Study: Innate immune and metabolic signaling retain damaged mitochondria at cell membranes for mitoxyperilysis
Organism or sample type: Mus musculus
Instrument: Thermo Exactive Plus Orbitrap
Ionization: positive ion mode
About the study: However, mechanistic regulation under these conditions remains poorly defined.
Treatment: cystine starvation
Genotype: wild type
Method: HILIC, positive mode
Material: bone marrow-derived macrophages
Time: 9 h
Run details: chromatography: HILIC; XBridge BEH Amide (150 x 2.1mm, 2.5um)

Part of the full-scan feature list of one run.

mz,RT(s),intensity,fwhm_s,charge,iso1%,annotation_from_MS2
154.122,296,4.8e6,11,-,-,
244.190,296,3.5e6,7,-,-,C13H26NO3+
122.096,299,1.5e7,9,1,8,
300.198,299,1.4e7,9,2,35,
146.117,301,1.2e7,9,-,-,C7H16NO2+
149.082,301,5.3e6,23,1,8,
67.029,301,4.9e6,25,-,-,
86.096,301,3.5e6,9,-,-,
82.052,303,1.1e8,39,1,5,
81.045,303,3.9e7,39,1,5,
98.071,303,8.6e6,39,1,5,C4H8N3+
163.098,303,8.3e6,23,1,9,
139.074,303,3.8e6,25,-,-,
140.082,303,3.6e6,37,1,7,C6H10N3O+
85.039,305,4.1e7,37,-,-,
295.210,305,3.6e7,11,1,14,C14H31O6+
111.117,305,1.6e7,9,1,9,C8H15+
100.063,305,8.4e6,37,1,4,
72.068,305,5.9e6,37,-,-,
340.268,305,5.8e6,11,1,15,
161.117,305,5.5e6,18,-,-,
312.237,305,4.3e6,11,1,15,
69.070,305,4.0e6,9,-,-,
123.079,308,1.5e8,39,1,7,
237.169,308,8.2e7,11,1,12,C11H25O5+
271.262,308,2.2e7,37,1,17,C17H35O2+
282.226,308,1.1e7,9,1,15,
297.278,308,5.7e6,39,-,-,
193.143,310,1.1e8,9,1,10,
316.211,310,9.8e7,13,1,17,C16H30NO5+
187.144,310,8.1e7,9,1,10,
117.091,310,2.3e7,9,1,6,
238.201,310,1.6e7,9,1,11,
210.170,310,1.1e7,9,-,-,
175.133,310,4.5e6,7,-,-,C9H19O3+
185.128,310,4.2e6,9,-,-,
114.091,312,8.5e8,7,-,-,C6H12NO+
223.153,312,7.1e7,7,-,-,
179.128,312,5.2e7,7,-,-,
281.195,312,3.0e7,9,-,-,
